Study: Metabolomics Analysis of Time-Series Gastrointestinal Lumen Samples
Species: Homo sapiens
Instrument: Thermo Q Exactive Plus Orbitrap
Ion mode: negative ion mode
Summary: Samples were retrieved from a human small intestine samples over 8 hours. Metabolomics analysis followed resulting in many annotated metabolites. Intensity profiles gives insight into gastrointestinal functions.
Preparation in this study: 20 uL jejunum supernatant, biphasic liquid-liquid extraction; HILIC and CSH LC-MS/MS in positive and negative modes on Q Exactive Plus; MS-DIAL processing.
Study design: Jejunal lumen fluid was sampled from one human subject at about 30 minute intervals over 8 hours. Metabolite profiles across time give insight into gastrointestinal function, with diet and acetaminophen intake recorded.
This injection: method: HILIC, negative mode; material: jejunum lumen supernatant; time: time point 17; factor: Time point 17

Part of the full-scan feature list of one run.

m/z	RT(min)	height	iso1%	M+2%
116.024	7.47	1.1e5	-	-
218.962	7.47	1.8e5	-	-
294.093	7.48	7.7e4	30	-
116.927	7.49	4.6e5	-	-
104.952	7.49	1.0e5	-	-
157.010	7.49	2.6e5	-	-
116.024	7.49	1.2e5	-	-
154.946	7.49	8.7e4	-	-
102.955	7.50	2.9e5	-	-
248.959	7.50	2.0e5	6	-
180.972	7.50	1.3e5	-	-
87.007	7.50	1.2e5	-	-
215.139	7.50	1.1e5	10	-
316.947	7.50	1.0e5	6	-
173.956	7.50	8.2e4	-	-
115.919	7.50	2.5e5	-	-
116.034	7.50	1.2e5	-	-
112.022	7.51	3.0e5	-	-
61.987	7.51	2.4e5	-	-
376.098	7.52	4.0e5	13	-
328.974	7.52	9.3e4	-	-
214.964	7.52	8.5e4	-	-
100.932	7.53	5.5e5	-	-
212.967	7.53	2.0e5	-	-
75.007	7.53	2.3e5	-	-
156.006	7.54	2.3e5	-	-
254.934	7.54	2.2e5	12	-
295.937	7.54	1.8e5	12	-
112.015	7.54	1.6e5	-	-
511.006	7.54	1.4e5	14	-
113.023	7.54	1.1e5	-	-
400.995	7.54	1.0e5	-	-
148.042	7.54	9.8e4	-	-
92.024	7.54	7.7e4	-	-
232.986	7.54	7.7e4	-	-
100.932	7.55	5.5e5	-	-
290.984	7.55	1.3e5	-	-
111.041	7.56	1.4e5	-	-
312.966	7.56	1.2e5	-	-
112.015	7.56	1.3e5	-	-
328.974	7.56	8.1e4	-	-
239.986	7.56	7.4e4	-	-
100.932	7.57	5.5e5	-	-
102.955	7.57	1.7e5	-	-
144.922	7.57	1.6e5	-	-
160.060	7.57	1.2e5	12	-
98.970	7.58	1.6e5	-	-
235.108	7.58	9.8e4	-	-
100.932	7.58	4.6e5	-	-
82.953	7.59	9.3e4	-	-
132.866	7.60	3.2e5	-	-
190.927	7.60	1.6e5	-	-
146.937	7.60	9.4e4	-	-
75.007	7.60	2.5e5	-	-
102.955	7.61	2.4e5	-	-
91.002	7.62	6.6e5	-	-
98.970	7.62	1.8e5	-	-
257.062	7.62	1.0e5	-	-
101.023	7.62	8.3e4	-	-
115.919	7.63	2.5e5	-	-
258.055	7.63	3.7e5	-	-
116.024	7.63	9.8e4	11	-
82.953	7.63	9.7e4	-	-
104.952	7.63	9.6e4	-	-
208.933	7.64	3.4e5	-	-
210.930	7.64	1.5e5	-	-
262.989	7.64	8.9e4	-	-
194.905	7.64	7.5e4	-	-
157.010	7.65	2.8e5	-	-
156.051	7.65	1.2e5	-	-
116.927	7.65	3.4e5	-	-
191.055	7.65	2.9e5	-	-
102.955	7.65	2.7e5	-	-
61.987	7.65	2.7e5	-	-
232.924	7.65	2.0e5	-	-
115.919	7.66	2.6e5	-	-
116.024	7.66	1.2e5	-	-
119.033	7.67	1.2e5	-	-
116.927	7.68	3.4e5	-	-
102.955	7.68	2.4e5	-	-
215.032	7.68	1.6e5	10	36
82.953	7.69	1.3e5	-	-
100.932	7.69	4.3e5	-	-
291.041	7.71	3.5e5	14	6
337.047	7.71	1.9e5	14	4
132.866	7.71	1.6e5	-	-
427.015	7.71	1.0e5	17	-
359.028	7.71	2.0e5	13	5
156.051	7.71	1.4e5	-	-
142.980	7.71	7.7e4	-	-
87.007	7.71	1.1e5	5	-
96.019	7.72	9.1e4	-	-
75.007	7.73	2.7e5	-	-
87.007	7.73	1.3e5	-	-
258.074	7.73	1.0e5	-	-
132.866	7.73	1.7e5	-	-
98.970	7.74	2.0e5	-	-
132.866	7.75	1.9e5	-	-
96.019	7.75	1.2e5	-	-
115.919	7.76	3.0e5	-	-
98.970	7.76	2.1e5	-	-
174.953	7.76	1.3e5	-	-
218.962	7.76	2.6e5	-	-
102.955	7.76	2.2e5	-	-
192.028	7.76	1.5e5	-	-
119.033	7.76	1.3e5	9	-
154.946	7.76	1.1e5	-	-
173.956	7.76	1.0e5	-	-
101.023	7.76	7.9e4	-	-
100.932	7.77	4.3e5	-	-
156.051	7.77	3.2e5	4	-
96.019	7.77	2.1e5	-	-
61.987	7.77	2.0e5	-	-
310.113	7.77	1.9e5	14	-
201.123	7.77	1.6e5	9	-
248.053	7.77	9.2e4	-	-
92.024	7.77	8.2e4	-	-
113.987	7.77	7.5e4	-	-
266.087	7.77	3.8e5	11	-
220.081	7.77	2.6e5	10	-
116.024	7.77	1.3e5	7	-
100.039	7.77	7.8e4	-	-
91.002	7.80	6.6e5	-	-
113.987	7.80	3.2e5	-	-
114.988	7.80	1.4e5	-	-
87.007	7.81	1.2e5	-	-
91.002	7.84	7.2e5	-	-
112.979	7.84	2.3e5	-	-
87.007	7.84	1.2e5	-	-
100.932	7.85	3.3e5	-	-
132.922	7.85	8.0e4	-	-
317.950	7.86	1.1e5	-	-
114.988	7.86	4.9e5	-	-
75.007	7.87	2.0e5	-	-
133.065	7.87	9.0e4	-	-
84.989	7.87	1.1e5	-	-
244.129	7.88	7.7e4	27	-
100.932	7.90	3.3e5	-	-
520.909	7.90	6.8e5	-	-
656.884	7.90	3.4e5	11	-
152.994	7.90	1.7e5	-	-
187.107	7.90	1.4e5	9	-
792.859	7.90	1.4e5	19	-
826.853	7.90	9.8e4	-	-
758.865	7.90	7.3e4	-	-
588.896	7.91	5.0e5	11	5
724.871	7.91	2.2e5	15	-
217.118	7.91	1.4e5	6	-
100.932	7.91	2.8e5	-	-
124.120	7.92	2.7e5	8	-
259.129	7.93	2.8e5	13	-
100.932	7.94	3.1e5	-	-
181.070	7.94	1.5e5	-	-
116.070	7.94	1.2e5	-	-
299.097	7.94	1.2e5	13	-
192.108	7.94	8.5e4	-	-
124.120	7.94	3.0e5	-	-
101.023	7.94	2.0e5	-	-
71.012	7.94	1.7e5	-	-
124.120	7.96	3.2e5	-	-
112.962	7.96	1.3e5	-	-
131.033	7.96	1.0e5	-	-
143.033	7.96	2.5e5	-	-
426.235	7.96	1.3e5	20	-
100.932	7.97	3.5e5	-	-
85.028	7.97	1.5e5	-	-
330.166	7.98	1.2e5	14	-
304.184	7.98	7.6e4	18	-
149.044	7.99	3.4e5	3	-
132.866	7.99	1.6e5	-	-
131.033	8.00	4.3e5	6	-
87.007	8.00	3.3e5	2	19
85.028	8.00	2.9e5	5	-
332.182	8.00	2.0e5	16	-
319.114	8.00	1.8e5	13	-
95.012	8.00	1.5e5	-	-
251.103	8.00	8.2e4	11	-
139.050	8.00	7.4e4	-	-
61.987	8.00	2.4e5	-	-
293.113	8.00	1.0e5	15	-
84.008	8.00	9.3e4	-	-
116.927	8.01	1.5e5	-	-
264.072	8.01	1.2e5	7	-
139.109	8.01	8.0e4	-	-
65.013	8.01	7.7e4	-	-
211.108	8.01	3.8e5	11	-
391.171	8.01	2.7e5	19	-
75.007	8.01	1.6e5	-	-
367.104	8.01	1.1e5	19	-
486.235	8.01	8.7e4	35	-
242.051	8.01	8.3e4	-	-
279.095	8.01	8.2e4	10	-
255.071	8.01	7.3e4	-	-
102.955	8.02	2.0e5	-	-
397.181	8.02	1.1e5	20	-
100.932	8.03	4.8e5	-	-
61.987	8.03	2.3e5	-	-
132.866	8.03	2.1e5	-	-
318.166	8.03	2.6e5	-	-
101.023	8.04	2.5e5	-	-
